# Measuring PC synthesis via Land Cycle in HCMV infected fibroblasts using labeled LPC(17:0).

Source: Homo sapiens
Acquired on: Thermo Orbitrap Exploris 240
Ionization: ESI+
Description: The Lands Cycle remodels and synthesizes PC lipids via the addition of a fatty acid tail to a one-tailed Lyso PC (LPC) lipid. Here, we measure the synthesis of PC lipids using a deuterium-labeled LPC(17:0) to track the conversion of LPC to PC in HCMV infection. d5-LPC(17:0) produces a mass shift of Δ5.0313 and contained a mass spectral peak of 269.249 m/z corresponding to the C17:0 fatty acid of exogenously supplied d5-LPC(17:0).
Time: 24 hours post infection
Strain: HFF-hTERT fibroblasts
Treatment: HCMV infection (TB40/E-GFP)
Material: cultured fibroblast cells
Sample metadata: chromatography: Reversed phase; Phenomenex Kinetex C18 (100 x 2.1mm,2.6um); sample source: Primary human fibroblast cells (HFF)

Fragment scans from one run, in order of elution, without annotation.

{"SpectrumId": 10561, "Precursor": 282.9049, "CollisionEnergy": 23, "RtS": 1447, "ms2": [[202.0779,100],[228.9594,26],[53.0060,26],[203.0827,23],[95.0217,23],[207.1430,22],[218.9484,21],[279.2726,21]]}

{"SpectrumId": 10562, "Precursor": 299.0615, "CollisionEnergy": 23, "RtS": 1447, "ms2": [[228.9721,100],[202.0779,96],[228.9568,40],[225.1280,29],[265.2220,22],[294.9669,22],[126.8282,21]]}

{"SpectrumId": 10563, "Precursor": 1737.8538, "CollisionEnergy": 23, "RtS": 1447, "ms2": [[228.9657,100],[202.0779,54],[1271.0874,15],[270.7979,13],[976.4456,13],[686.9631,12],[976.9075,12],[304.6287,12],[387.8671,12],[1400.2736,12],[1729.0511,12],[677.1282,11]]}

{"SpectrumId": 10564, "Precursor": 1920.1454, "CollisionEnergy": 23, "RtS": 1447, "ms2": [[202.0778,100],[1659.0056,27],[205.1055,25],[1438.9907,24],[228.9662,23],[1595.4417,22],[1134.7708,22],[236.7334,21],[1085.4622,20],[173.7511,20],[1124.1947,19],[379.2493,19]]}

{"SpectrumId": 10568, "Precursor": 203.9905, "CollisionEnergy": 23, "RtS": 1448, "ms2": [[202.0778,100],[203.9905,91],[139.8910,17],[152.8638,14]]}

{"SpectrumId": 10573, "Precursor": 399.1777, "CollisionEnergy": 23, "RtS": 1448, "ms2": [[399.1777,100],[202.0781,13],[228.9708,4],[228.9579,3],[128.9023,2]]}

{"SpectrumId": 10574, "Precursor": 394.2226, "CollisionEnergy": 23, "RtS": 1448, "ms2": [[202.0784,100],[88.9782,31],[175.8840,22],[128.9273,21]]}

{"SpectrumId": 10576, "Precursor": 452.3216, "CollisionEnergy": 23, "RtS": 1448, "ms2": [[202.0774,100],[61.0538,22],[55.0687,20],[226.0811,18],[298.0323,17]]}

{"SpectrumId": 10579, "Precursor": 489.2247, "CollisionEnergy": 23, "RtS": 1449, "ms2": [[489.2256,100],[228.9617,7],[446.3233,6],[310.6733,6],[114.0913,6],[77.1019,5]]}

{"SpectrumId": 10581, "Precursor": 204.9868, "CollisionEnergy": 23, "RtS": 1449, "ms2": [[204.9870,100],[88.9781,22],[84.9598,14],[160.1440,11]]}

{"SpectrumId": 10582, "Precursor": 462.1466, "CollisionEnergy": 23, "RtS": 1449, "ms2": [[202.0657,100],[67.0679,47],[382.3081,46],[348.8493,45],[245.0864,44],[327.7615,44],[350.4037,41],[372.4167,40],[57.9694,37]]}

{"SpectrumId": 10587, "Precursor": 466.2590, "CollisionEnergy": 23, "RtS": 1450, "ms2": [[228.9633,100],[299.6902,62],[54.0015,57],[72.9311,56],[270.2328,52],[277.7602,51],[240.1813,50],[394.9744,49]]}
